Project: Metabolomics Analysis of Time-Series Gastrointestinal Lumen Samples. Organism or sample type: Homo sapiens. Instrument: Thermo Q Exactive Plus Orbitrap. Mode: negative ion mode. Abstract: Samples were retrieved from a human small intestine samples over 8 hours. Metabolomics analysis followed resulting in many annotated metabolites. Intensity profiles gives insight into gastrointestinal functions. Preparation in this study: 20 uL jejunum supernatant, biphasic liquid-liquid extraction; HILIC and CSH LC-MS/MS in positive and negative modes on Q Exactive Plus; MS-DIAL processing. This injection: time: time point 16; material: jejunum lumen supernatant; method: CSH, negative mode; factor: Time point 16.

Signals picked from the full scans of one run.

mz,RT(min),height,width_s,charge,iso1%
212.9266,12.47,1.7e5,5,-,-
135.0437,12.47,1.3e5,4,-,-
129.0906,12.48,3.6e5,38,-,-
238.9471,12.48,1.6e5,3,-,-
140.1065,12.48,1.2e5,4,-,-
236.1042,12.48,1.2e5,9,-,-
215.0807,12.48,8.9e4,3,-,-
181.0526,12.49,1.5e5,7,-,-
394.2621,12.49,1.1e5,9,-,-
234.1335,12.50,1.2e5,7,-,-
373.3131,12.50,9.4e4,4,-,-
171.1013,12.51,5.8e5,37,-,-
179.0732,12.51,9.9e4,6,-,-
325.1834,12.52,7.5e5,43,-,-
186.1124,12.52,7.1e5,39,-,-
270.9418,12.52,3.3e5,13,-,-
435.3403,12.52,2.4e5,12,-,-
410.2928,12.52,1.6e5,8,-,-
364.9776,12.52,1.6e5,6,-,-
324.0180,12.52,1.6e5,4,-,-
241.1057,12.52,1.5e5,12,-,-
265.9461,12.52,1.5e5,8,-,-
354.2642,12.52,1.4e5,3,-,-
263.0120,12.52,1.1e5,7,-,-
294.1785,12.52,3.3e5,9,-,-
138.0181,12.52,2.0e5,7,-,-
185.1169,12.52,1.4e5,3,-,-
187.0962,12.52,1.2e5,19,-,-
287.1968,12.52,1.1e5,3,-,-
116.9709,12.53,6.7e5,52,-,-
322.0212,12.53,2.8e5,24,-,-
143.9899,12.53,1.9e5,28,-,-
115.0749,12.53,1.5e5,2,-,-
407.1870,12.53,1.2e5,13,-,-
239.0889,12.53,9.9e4,28,-,-
157.0855,12.54,4.8e5,35,-,-
211.0942,12.54,1.2e5,2,-,-
123.0072,12.54,1.1e5,10,-,-
143.0698,12.55,2.0e5,12,-,-
207.1378,12.55,1.2e5,15,-,-
141.0218,12.55,2.4e5,6,-,-
118.9680,12.56,3.2e5,26,-,-
357.2827,12.56,1.8e5,2,-,-
184.0965,12.57,1.7e5,15,-,-
287.9683,12.58,1.5e5,9,-,-
203.0315,12.58,1.2e5,9,-,-
465.3243,12.58,2.1e5,6,-,-
370.2585,12.58,1.3e5,12,-,-
320.9703,12.58,9.0e4,11,-,-
409.2902,12.59,6.7e5,17,-,-
280.9777,12.59,4.4e5,41,-,-
263.9491,12.59,3.5e5,25,-,-
144.1096,12.59,1.8e5,8,-,-
221.1536,12.59,1.8e5,4,-,-
241.0186,12.59,1.5e5,8,-,-
423.2748,12.59,1.3e5,5,-,-
350.9620,12.59,1.3e5,5,-,-
308.9504,12.59,1.3e5,5,-,-
511.0162,12.59,1.0e5,12,-,-
232.1695,12.60,1.7e5,2,-,-
174.1122,12.60,1.7e5,6,-,-
282.9748,12.60,1.5e5,12,-,-
268.1159,12.60,1.3e5,7,-,-
146.0233,12.60,1.2e5,6,-,-
118.0283,12.61,2.7e5,30,-,-
411.2866,12.61,2.2e5,6,-,-
279.2321,12.61,1.0e5,4,-,-
262.0666,12.62,1.1e5,13,-,-
159.1012,12.62,4.4e5,32,-,-
199.0441,12.62,1.2e5,5,-,-
211.0946,12.62,1.1e5,4,-,-
324.9207,12.63,1.3e5,4,-,-
322.9661,12.63,1.1e5,5,-,-
151.0386,12.64,1.6e5,28,-,-
179.0732,12.64,1.1e5,4,-,-
375.1777,12.65,1.8e5,6,-,-
338.9362,12.65,1.5e5,3,-,-
216.9327,12.65,1.3e5,2,-,-
136.0151,12.65,1.1e5,2,-,-
226.0534,12.65,1.1e5,9,-,-
121.0279,12.66,4.1e5,46,-,-
137.0260,12.66,2.0e5,3,-,-
286.0354,12.66,2.0e5,7,-,-
254.1002,12.66,1.3e5,4,-,-
406.9240,12.66,1.3e5,2,-,-
370.0325,12.66,1.2e5,8,-,-
226.0896,12.66,5.2e5,26,-,-
173.1169,12.66,3.9e5,12,-,-
136.9897,12.66,2.8e5,11,-,-
369.9961,12.66,2.4e5,7,-,-
379.2674,12.66,2.3e5,6,-,-
183.0318,12.66,2.1e5,4,-,-
198.0467,12.66,1.4e5,4,-,-
132.0551,12.66,1.2e5,6,-,-
286.1108,12.67,7.9e5,39,1,14
213.9251,12.67,4.5e5,22,-,-
334.9496,12.67,2.7e5,2,-,-
305.9861,12.67,1.3e5,3,-,-
252.9464,12.67,1.2e5,3,-,-
160.9779,12.67,1.1e5,2,-,-
346.0656,12.68,5.0e5,6,-,-
145.0855,12.68,4.1e5,6,-,-
294.9860,12.68,3.7e5,5,-,-
134.0457,12.68,3.4e5,4,-,-
236.9761,12.68,3.0e5,5,-,-
215.0035,12.68,2.7e5,3,-,-
312.0127,12.68,2.6e5,6,-,-
240.9776,12.68,1.9e5,6,-,-
131.0698,12.68,1.8e5,11,-,-
285.9990,12.68,1.8e5,2,-,-
300.1258,12.68,1.4e5,5,-,-
268.9596,12.68,1.2e5,2,-,-
341.1266,12.68,1.1e5,6,-,-
272.0952,12.69,3.0e5,6,-,-
297.9967,12.69,2.0e5,3,-,-
245.9828,12.69,1.8e5,3,-,-
240.1051,12.69,1.6e5,6,-,-
302.0879,12.69,1.4e5,2,-,-
230.0480,12.70,9.4e5,4,-,-
155.0003,12.70,4.4e5,2,-,-
348.9651,12.70,4.2e5,20,-,-
142.9946,12.70,4.0e5,3,-,-
430.9678,12.70,3.8e5,5,-,-
202.9862,12.70,2.7e5,5,-,-
273.9780,12.70,2.7e5,3,-,-
412.9654,12.70,2.3e5,1,-,-
284.9897,12.70,1.8e5,3,-,-
185.0416,12.70,1.4e5,4,-,-
344.9782,12.70,9.0e5,2,-,-
362.9808,12.70,5.5e5,20,-,-
317.9756,12.70,5.4e5,2,-,-
403.0197,12.70,5.3e5,2,-,-
446.0270,12.70,4.8e5,5,-,-
262.9754,12.70,4.6e5,2,-,-
448.9956,12.70,4.5e5,2,-,-
194.9875,12.70,4.3e5,3,-,-
154.9947,12.70,4.1e5,3,-,-
198.9724,12.70,3.7e5,2,-,-
321.0170,12.70,3.5e5,2,-,-
366.9924,12.70,3.3e5,2,-,-
512.9709,12.70,3.1e5,1,-,-
389.0046,12.70,3.0e5,2,-,-
176.9589,12.70,2.9e5,3,-,-
482.9827,12.70,2.4e5,2,-,-
125.0417,12.70,2.1e5,2,-,-
218.0054,12.70,2.0e5,4,-,-
428.0688,12.70,1.2e5,3,-,-
495.0049,12.71,8.9e5,2,-,-
675.0229,12.71,7.9e5,2,-,-
545.0141,12.71,6.9e5,2,-,-
577.0075,12.71,6.6e5,2,-,-
579.0034,12.71,6.4e5,3,-,-
574.9917,12.71,6.4e5,2,-,-
492.9892,12.71,6.2e5,2,-,-
627.0169,12.71,6.0e5,2,-,-
661.0073,12.71,5.9e5,2,-,-
316.9774,12.71,5.6e5,2,-,-
398.9811,12.71,5.5e5,2,-,-
497.0005,12.71,5.5e5,2,-,-
256.0822,12.71,5.2e5,4,-,-
444.9838,12.71,5.1e5,2,-,-
757.0250,12.71,4.8e5,2,-,-
673.0265,12.71,4.8e5,1,-,-
480.9855,12.71,4.7e5,2,-,-
743.0102,12.71,4.5e5,2,-,-
646.9905,12.71,4.2e5,2,-,-
659.0104,12.71,4.0e5,2,-,-
269.0876,12.71,4.0e5,6,-,-
562.9896,12.71,3.8e5,2,-,-
171.0261,12.71,3.8e5,3,-,-
266.0461,12.71,1.3e5,4,-,-
466.9685,12.71,1.2e5,2,-,-
319.0013,12.71,1.0e5,2,-,-
294.0772,12.71,9.9e4,4,-,-
511.0159,12.72,9.4e5,2,-,-
298.1291,12.72,8.2e5,4,1,14
156.9796,12.72,8.0e5,7,-,-
263.0118,12.72,7.8e5,2,-,-
656.9961,12.72,5.7e5,2,-,-
642.9790,12.72,4.5e5,2,-,-
738.9983,12.72,4.3e5,3,-,-
410.9863,12.72,4.1e5,2,-,-
429.0138,12.72,2.7e5,2,-,-
347.0103,12.72,2.6e5,2,-,-
248.9960,12.72,1.8e5,2,-,-
391.2743,12.72,1.0e5,2,-,-
236.9703,12.72,6.4e5,3,-,-
181.0081,12.72,4.4e5,2,-,-
351.0827,12.72,2.3e5,2,-,-
478.9734,12.72,2.2e5,3,-,-
344.1346,12.73,4.3e5,3,-,-
262.0202,12.73,2.8e5,2,-,-
116.9329,12.74,2.4e5,6,-,-
123.9006,12.74,2.0e5,4,-,-
186.0383,12.74,1.9e5,4,-,-
160.9781,12.75,1.5e5,4,-,-
213.1322,12.75,1.1e5,10,-,-
304.2086,12.76,9.5e4,2,-,-
114.9347,12.77,3.7e5,6,-,-
143.9899,12.77,1.6e5,6,-,-
159.9850,12.77,9.2e4,7,-,-
198.8960,12.78,1.6e5,6,-,-
212.0483,12.78,1.5e5,4,-,-
146.9645,12.79,6.7e5,7,-,-
157.9693,12.79,1.9e5,11,-,-
144.0263,12.79,1.0e5,4,-,-
220.9910,12.80,1.4e5,5,-,-
211.2268,12.80,1.4e5,3,-,-
243.9524,12.80,1.1e5,4,-,-
266.0114,12.80,9.9e4,5,-,-
328.9835,12.80,1.7e5,9,-,-
135.0344,12.81,1.7e5,6,-,-
196.9004,12.83,1.8e5,10,-,-
139.0056,12.84,1.4e5,6,-,-
211.2261,12.86,2.5e5,3,-,-
213.0189,12.87,1.3e5,5,-,-
114.9347,12.91,2.0e5,4,-,-
137.0260,12.93,1.4e5,9,-,-
500.9147,12.93,1.1e5,3,-,-
272.8826,12.95,1.5e5,7,-,-
